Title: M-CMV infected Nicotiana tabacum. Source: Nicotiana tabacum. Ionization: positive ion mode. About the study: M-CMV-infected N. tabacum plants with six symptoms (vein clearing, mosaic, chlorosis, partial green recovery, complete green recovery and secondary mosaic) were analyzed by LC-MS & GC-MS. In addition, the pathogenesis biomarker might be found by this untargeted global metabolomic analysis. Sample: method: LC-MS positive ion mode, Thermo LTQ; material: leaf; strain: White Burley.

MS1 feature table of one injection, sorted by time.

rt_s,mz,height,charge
190,476.4,5.8e4,1
190,536.3,4.3e4,-
190,432.2,3.3e4,1
190,356.1,2.3e4,-
190,431.5,1.7e4,-
190,92.1,1.3e4,-
190,389.5,1.3e4,-
190,535.6,1.4e4,-
191,313.2,1.6e4,-
191,523.5,1.5e4,-
191,193.1,7.1e4,-
191,554.1,4.4e4,1
191,405.4,3.0e4,-
191,600.5,2.4e4,1
191,194.1,2.1e4,-
191,593.6,1.4e4,-
191,625.5,1.3e4,-
191,588.2,1.3e4,-
192,272.2,4.3e4,1
192,685.8,1.7e4,1
192,517.5,1.6e4,-
193,710.5,2.1e4,1
193,139.1,5.9e4,-
193,999.7,3.2e4,-
193,577.5,2.3e4,-
193,511.5,2.1e4,-
193,450.9,2.1e4,-
193,348.3,2.0e4,-
193,449.3,1.9e4,-
193,470.6,1.7e4,-
193,289.4,1.7e4,-
193,473.2,1.4e4,-
193,630.7,3.1e4,1
193,726.5,2.8e4,1
193,596.5,2.8e4,-
194,434.2,7.4e4,1
194,855.2,3.9e4,-
194,631.0,2.9e4,-
194,540.3,2.7e4,-
194,439.4,2.6e4,-
